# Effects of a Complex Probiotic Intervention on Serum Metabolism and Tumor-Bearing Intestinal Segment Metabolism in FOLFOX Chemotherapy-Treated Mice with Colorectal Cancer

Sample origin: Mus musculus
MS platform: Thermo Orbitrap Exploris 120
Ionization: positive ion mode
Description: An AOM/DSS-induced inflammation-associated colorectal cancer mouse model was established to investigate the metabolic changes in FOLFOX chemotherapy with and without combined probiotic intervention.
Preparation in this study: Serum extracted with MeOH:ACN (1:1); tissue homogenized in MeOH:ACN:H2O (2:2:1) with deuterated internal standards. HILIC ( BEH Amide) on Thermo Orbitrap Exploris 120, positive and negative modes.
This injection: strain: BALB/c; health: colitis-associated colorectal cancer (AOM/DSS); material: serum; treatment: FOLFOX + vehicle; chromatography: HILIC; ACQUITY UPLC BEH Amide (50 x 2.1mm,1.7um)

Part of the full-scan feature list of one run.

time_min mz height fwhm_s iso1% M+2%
2.80 359.124 5.9e5 6 18 -
2.80 383.116 4.8e5 3 - -
2.80 263.061 4.2e5 5 - -
2.80 286.090 4.2e5 6 - -
2.80 282.013 3.3e5 4 - -
2.80 110.071 2.9e5 17 - -
2.80 323.040 2.6e5 4 - -
2.80 290.076 2.3e5 3 - -
2.80 97.040 2.0e5 15 - -
2.80 386.124 1.9e5 6 - -
2.80 364.054 1.8e5 5 - -
2.80 198.097 1.7e5 5 - -
2.80 184.003 1.7e5 5 - -
2.80 114.091 1.7e5 38 - -
2.80 200.044 1.6e5 3 - -
2.80 459.102 1.6e5 4 - -
2.80 307.026 1.5e5 6 - -
2.80 158.996 1.4e5 6 - -
2.80 126.066 1.3e5 16 - -
2.80 87.055 1.0e5 18 - -
2.80 266.036 1.0e5 3 - -
2.80 289.071 1.0e5 6 - -
2.80 462.077 8.8e4 3 - -
2.80 187.048 8.3e4 8 - -
2.80 309.042 8.2e4 6 - -
2.80 346.072 7.4e4 6 - -
2.80 300.135 7.3e4 7 - -
2.80 413.084 7.3e4 3 - -
2.80 145.076 7.1e4 8 - -
2.80 216.134 6.8e4 8 - -
2.80 473.136 6.8e4 6 - -
2.80 402.057 6.6e4 3 - -
2.80 202.180 6.5e4 9 - -
2.80 177.007 5.9e4 8 - -
2.80 134.032 5.7e4 3 - -
2.80 142.976 5.5e4 9 - -
2.80 109.059 5.0e4 8 - -
2.81 245.149 6.2e5 8 - -
2.81 111.017 4.2e5 6 - -
2.81 142.035 3.2e5 23 - -
2.81 302.063 2.7e5 6 27 55
2.81 291.070 2.2e5 6 - -
2.81 288.087 2.1e5 6 - -
2.81 177.050 1.4e5 5 - -
2.81 116.986 1.2e5 12 - -
2.81 158.972 1.2e5 13 - -
2.81 518.322 1.0e5 5 - -
2.81 330.098 9.8e4 4 - -
2.81 429.058 9.3e4 3 - -
2.81 399.080 9.0e4 3 - -
2.81 331.061 7.7e4 6 - -
2.81 224.089 6.9e4 7 - -
2.81 310.235 6.6e4 4 - -
2.81 291.033 6.0e4 3 - -
2.81 350.112 5.7e4 9 - -
2.81 204.123 5.5e4 8 - -
2.81 176.983 5.5e4 27 - -
2.81 105.066 5.2e4 7 - -
2.83 259.115 2.8e6 3 11 -
2.83 127.098 1.4e6 9 6 -
2.83 241.105 1.0e6 3 - -
2.83 275.089 9.7e5 3 - -
2.83 278.076 8.5e5 4 - -
2.83 263.074 8.4e5 5 9 -
2.83 158.012 7.4e5 14 - -
2.83 83.060 5.3e5 19 - -
2.83 212.114 4.2e5 3 - -
2.83 302.085 3.2e5 5 24 -
2.83 294.050 2.9e5 4 - -
2.83 318.059 2.9e5 5 - -
2.83 430.162 2.8e5 6 22 -
2.83 117.102 2.3e5 6 - -
2.83 279.048 2.1e5 5 - -
2.83 124.024 2.0e5 23 - -
2.83 99.092 1.8e5 18 - -
2.83 319.103 1.8e5 3 - -
2.83 116.082 1.4e5 7 - -
2.83 200.997 1.3e5 22 - -
2.83 163.050 1.2e5 17 - -
2.83 197.140 1.0e5 6 - -
2.83 292.127 9.0e4 5 - -
2.83 210.073 7.9e4 4 - -
2.83 250.178 7.4e4 6 - -
2.83 247.042 7.4e4 3 - -
2.83 188.082 7.2e4 7 - -
2.83 404.116 7.1e4 4 - -
2.83 177.066 6.5e4 10 - -
2.83 289.125 6.4e4 7 - -
2.83 88.087 5.9e4 6 - -
2.83 143.995 5.8e4 20 - -
2.83 214.051 5.7e4 3 - -
2.84 133.032 2.0e6 5 5 4
2.84 104.053 9.0e5 5 - -
2.84 344.032 5.1e5 3 - -
2.84 102.037 2.9e5 4 - -
2.84 103.087 2.6e5 3 - -
2.84 97.076 2.5e5 19 - -
2.84 148.043 2.5e5 3 - -
2.84 161.128 1.5e5 12 - -
2.84 140.118 1.0e5 19 - -
2.84 128.082 1.0e5 17 - -
2.84 386.288 9.1e4 5 - -
2.85 428.301 8.0e5 3 - -
2.85 346.222 6.6e5 3 - -
2.85 239.100 6.5e5 2 - -
2.85 148.097 6.4e5 3 - -
2.85 256.094 5.5e5 5 16 -
2.85 138.041 5.0e5 12 - -
2.85 218.092 2.6e5 14 - -
2.85 102.055 1.8e5 6 - -
2.85 136.062 1.5e5 17 - -
2.85 144.066 1.4e5 18 - -
2.85 368.229 1.4e5 8 - -
2.85 234.087 1.2e5 17 - -
2.85 179.118 8.4e4 19 - -
2.85 112.050 7.7e4 17 - -
2.86 246.133 2.3e6 3 - -
2.86 156.077 6.8e5 7 - -
2.86 221.092 4.5e5 5 - -
2.86 184.073 3.1e5 5 - -
2.86 144.982 3.1e5 13 - -
2.86 217.118 2.7e5 2 - -
2.86 525.102 2.2e5 3 - -
2.86 656.047 2.0e5 5 67 -
2.86 297.121 1.8e5 4 - -
2.86 447.221 1.7e5 5 - -
2.86 189.018 1.6e5 6 - -
2.86 463.195 1.5e5 4 - -
2.86 242.079 1.4e5 3 - -
2.86 632.161 1.2e5 3 - -
2.86 219.076 1.0e5 5 - -
2.86 175.086 8.1e4 12 - -
2.87 108.011 3.1e6 3 - -
2.87 697.101 2.1e6 3 57 -
2.87 148.004 1.7e6 5 - -
2.87 127.021 1.6e6 3 - -
2.87 395.024 1.3e6 6 - -
2.87 813.603 1.2e6 3 74 -
2.87 703.575 1.1e6 5 44 19
2.87 822.115 1.0e6 3 81 -
2.87 1001.124 8.6e5 2 - -
2.87 518.092 8.2e5 3 - -
2.87 947.131 7.9e5 3 - -
2.87 204.995 7.3e5 5 - -
2.87 758.569 7.2e5 5 - -
2.87 539.021 7.0e5 5 16 26
2.87 496.340 6.6e5 5 29 -
2.87 143.048 6.0e5 3 - -
2.87 630.073 5.5e5 3 - -
2.87 786.600 5.4e5 5 51 26
2.87 814.104 4.9e5 2 73 -
2.87 524.371 4.8e5 5 33 -
2.87 885.124 4.6e5 3 - -
2.87 822.616 4.4e5 3 - -
2.87 270.010 4.0e5 5 - -
2.87 806.569 3.9e5 5 62 -
2.87 396.023 3.9e5 6 - -
2.87 330.010 3.4e5 5 - -
2.87 731.606 3.4e5 5 44 -
2.87 887.099 3.2e5 3 81 -
2.87 813.681 3.2e5 5 58 -
2.87 288.983 3.2e5 7 - -
2.87 810.600 2.7e5 5 46 -
2.87 896.082 2.6e5 4 - -
2.87 782.568 2.5e5 5 48 -
2.87 718.555 2.4e5 5 56 -
2.87 80.964 2.3e5 3 - -
2.87 425.239 2.3e5 3 - -
2.87 398.020 2.2e5 7 - -
2.87 834.604 2.2e5 4 - -
2.87 593.540 2.1e5 5 55 -
2.87 957.589 2.0e5 4 88 -
2.87 761.588 1.9e5 5 - -
2.87 507.145 1.8e5 3 - -
2.87 400.030 1.7e5 3 - -
2.87 257.116 1.5e5 3 - -
2.87 288.144 1.5e5 8 - -
2.87 332.517 1.5e5 5 - -
2.87 273.018 1.3e5 5 - -
2.87 844.568 1.3e5 5 - -
2.87 960.595 1.2e5 4 - -
2.87 770.566 1.2e5 3 - -
2.87 520.339 1.2e5 3 - -
2.87 906.077 1.2e5 4 82 -
2.87 835.587 1.2e5 4 - -
2.87 969.583 9.0e4 4 - -
2.87 396.524 8.8e4 4 - -
2.88 773.077 2.7e6 4 19 28
2.88 1143.166 2.6e6 3 47 51
2.88 523.048 1.9e6 5 13 17
2.88 688.587 1.7e6 3 42 -
2.88 768.121 1.6e6 3 53 -
2.88 689.587 1.3e6 3 - -
2.88 398.033 1.1e6 4 - -
2.88 413.997 9.6e5 7 11 13
2.88 884.623 8.8e5 3 - -
2.88 885.622 8.1e5 3 - -
2.88 697.602 7.6e5 3 - -
2.88 387.036 7.4e5 5 - -
2.88 127.019 7.0e5 3 - -
2.88 893.136 7.0e5 3 - -
2.88 163.978 6.9e5 5 - -
2.88 1010.637 6.8e5 3 - -
2.88 759.609 6.8e5 3 - -
2.88 648.063 6.6e5 5 28 30
2.88 830.629 6.0e5 3 - -
2.88 699.576 5.7e5 3 65 -
2.88 634.594 5.1e5 3 - -
2.88 707.563 4.9e5 3 60 -
2.88 553.314 4.3e5 4 - -
2.88 637.070 4.3e5 4 47 -
2.88 582.547 4.3e5 5 42 -
2.88 1023.103 4.2e5 4 52 53
2.88 645.055 3.8e5 5 39 -
2.88 824.590 3.6e5 3 68 -
2.88 388.034 3.4e5 5 - -
2.88 690.087 3.4e5 3 - -
2.88 789.048 3.1e5 6 30 38
2.88 223.006 3.0e5 4 - -
2.88 762.084 3.0e5 4 69 -
2.88 167.048 3.0e5 5 - -
2.88 832.578 2.9e5 4 64 -
2.88 770.070 2.8e5 4 74 -
2.88 895.084 2.6e5 4 - -
2.88 646.053 2.5e5 4 - -
2.88 457.532 2.4e5 5 - -
2.88 914.062 2.4e5 5 - -
2.88 520.039 2.2e5 5 53 -
2.88 306.994 2.2e5 3 - -
2.88 1012.116 2.1e5 3 101 -
2.88 574.560 2.1e5 4 46 -
2.88 898.086 2.0e5 5 56 -
2.88 949.611 1.9e5 3 68 -
2.88 708.061 1.9e5 4 - -
2.88 700.077 1.8e5 3 64 -
2.88 887.602 1.6e5 3 167 -
2.88 1039.079 1.5e5 4 - -
2.88 843.568 1.5e5 4 - -
2.88 1148.115 1.4e5 3 - -
2.88 84.044 1.4e5 19 - -
2.88 207.028 1.3e5 4 - -
2.88 575.557 1.3e5 4 - -
2.88 637.571 1.2e5 3 - -
2.88 916.060 1.1e5 4 - -
2.88 895.584 1.1e5 3 - -
2.88 230.044 1.1e5 5 - -
2.88 150.000 1.0e5 3 - -
2.88 968.586 8.7e4 4 - -
2.89 168.044 1.5e6 3 - -
2.89 157.097 1.5e6 3 - -
2.89 274.165 8.0e5 3 - -
2.89 227.103 4.5e5 8 - -
2.89 143.118 2.9e5 3 - -
2.89 585.554 2.4e5 5 49 -
2.89 781.061 2.0e5 5 73 -
2.89 710.569 1.9e5 5 - -
2.89 711.568 1.5e5 3 - -
2.89 586.553 1.4e5 5 - -
2.89 583.048 1.3e5 5 - -
2.89 1031.090 8.2e4 4 - -
2.89 275.277 7.6e4 18 - -
2.91 425.251 7.1e5 3 17 -
2.91 190.082 4.0e5 3 - -
2.91 279.134 2.3e5 3 - -
2.91 88.039 2.0e5 4 - -
2.91 249.098 2.0e5 5 - -
2.91 180.087 1.8e5 10 - -
2.91 236.103 1.6e5 7 - -
2.91 309.166 1.5e5 6 - -
2.91 162.076 1.4e5 21 - -
2.91 145.097 9.5e4 9 - -
2.92 147.113 2.3e6 3 7 -
2.92 219.026 2.2e6 3 - -
2.92 160.037 1.1e6 2 - -
2.92 88.076 8.6e5 3 - -
2.92 344.032 6.1e5 4 - -
2.92 250.080 5.9e5 3 - -
2.92 276.101 5.9e5 3 - -
2.92 266.054 4.9e5 7 - -
2.92 101.071 4.4e5 11 - -
2.92 176.011 4.0e5 2 - -
2.92 244.108 4.0e5 8 - -
2.92 469.047 3.9e5 4 - -
2.92 133.097 3.8e5 4 - -
2.92 84.081 3.4e5 6 - -
2.92 70.065 3.1e5 16 - -
2.92 387.536 3.0e5 5 - -
2.92 395.525 2.6e5 5 - -
2.92 664.032 2.4e5 6 - -
2.92 249.085 2.1e5 2 - -
2.92 328.055 2.1e5 3 - -
2.92 283.069 2.0e5 8 - -
2.92 229.079 1.6e5 3 - -
2.92 115.087 1.5e5 15 - -
2.92 129.102 1.3e5 19 - -
2.92 453.069 1.1e5 3 - -
2.92 198.097 1.1e5 3 - -
2.92 388.535 1.1e5 3 - -
2.93 391.102 2.7e6 3 14 -
2.93 406.079 9.4e5 4 - -
2.93 263.074 7.2e5 4 - -
2.93 279.039 6.7e5 4 - -
2.93 390.105 6.5e5 3 - -
2.93 120.048 5.0e5 12 - -
2.93 153.088 4.8e5 6 - -
2.93 359.124 4.1e5 4 15 -
2.93 168.077 3.5e5 10 - -
2.93 302.085 2.8e5 4 - -
2.93 111.017 2.4e5 4 - -
2.93 263.061 2.3e5 3 - -
2.93 430.162 2.2e5 4 - -
2.93 279.048 2.0e5 5 - -
2.93 286.090 1.9e5 4 - -
2.93 403.190 1.8e5 3 - -
2.93 386.124 1.6e5 4 - -
2.93 307.026 1.5e5 3 - -
2.93 288.087 1.4e5 4 - -
2.93 74.060 1.3e5 21 - -
2.93 302.064 1.2e5 5 - -
2.93 126.055 1.2e5 8 - -
2.93 204.086 1.1e5 3 - -
2.93 180.049 1.0e5 4 - -
2.93 202.108 9.3e4 4 - -
2.93 158.973 8.9e4 6 - -
2.93 266.173 8.6e4 4 - -
2.93 289.071 7.3e4 4 - -
2.94 72.081 3.2e6 2 - -
2.94 243.095 1.5e6 3 - -
2.94 259.069 3.3e5 3 - -
2.94 318.059 2.9e5 5 - -
2.94 260.149 2.0e5 8 - -
2.94 420.016 1.4e5 3 - -
2.94 349.073 1.4e5 3 - -
2.94 105.068 1.1e5 3 - -
2.94 241.093 1.1e5 4 - -
2.94 74.024 1.1e5 4 - -
2.94 142.086 1.1e5 16 - -
2.94 291.070 1.0e5 3 - -
2.94 126.990 8.4e4 4 - -
2.94 145.108 8.3e4 6 - -
2.94 282.013 8.2e4 4 - -
2.94 158.996 8.1e4 5 - -
2.94 157.975 7.4e4 6 - -
2.94 128.101 7.0e4 5 - -
2.94 457.162 6.9e4 3 - -
2.94 202.180 6.6e4 6 - -
2.94 320.153 6.5e4 5 - -
2.94 292.127 6.5e4 3 - -
2.94 188.082 6.3e4 4 - -
2.94 125.107 5.8e4 4 - -
2.94 363.090 5.7e4 3 - -
2.94 197.092 5.1e4 3 - -
2.94 177.066 5.0e4 4 - -
2.95 130.097 8.2e5 8 - -
2.95 114.066 5.2e5 18 - -
2.95 245.099 3.3e5 3 - -
2.95 453.285 3.2e5 3 - -
2.95 184.090 2.9e5 5 16 -
2.95 169.986 1.8e5 4 - -
2.95 365.047 1.2e5 4 - -
2.95 189.160 9.5e4 6 - -
2.95 305.084 9.4e4 4 - -
2.95 323.000 8.9e4 4 - -
2.95 184.045 8.8e4 6 - -
2.95 116.082 8.2e4 6 - -
2.95 321.058 8.0e4 3 - -
2.95 216.134 7.6e4 6 - -
2.95 141.139 7.3e4 6 - -
2.95 177.050 6.5e4 3 - -
2.95 158.165 6.0e4 6 - -
2.96 262.165 8.9e5 4 13 -
2.96 148.097 8.3e5 5 6 -
2.96 145.134 4.1e5 3 - -
2.96 129.066 3.9e5 7 - -
2.96 169.060 3.5e5 16 - -
2.96 200.023 3.2e5 7 - -
2.96 241.079 3.1e5 2 - -
2.96 147.076 2.3e5 3 - -
2.96 130.050 1.9e5 4 - -
2.96 307.044 1.7e5 5 - -
2.96 196.023 1.7e5 4 - -
2.96 257.053 1.6e5 2 - -
2.96 185.960 1.5e5 4 - -
2.96 234.027 1.4e5 3 - -
2.96 232.154 1.2e5 3 - -
2.96 261.074 9.8e4 3 - -
2.96 198.124 9.4e4 6 - -
2.96 182.032 7.8e4 4 - -
2.96 139.123 6.3e4 4 - -
2.96 104.992 6.0e4 3 - -
2.96 86.060 6.0e4 4 - -
2.96 184.003 5.5e4 3 - -
2.96 482.405 5.3e4 5 - -
2.98 402.285 6.6e5 3 - -
2.98 375.098 6.5e5 5 - -
2.98 216.054 2.9e5 3 - -
2.98 144.138 2.8e5 7 - -
2.98 223.031 2.3e5 3 - -
2.98 112.087 1.9e5 7 - -
2.98 119.084 1.9e5 3 - -
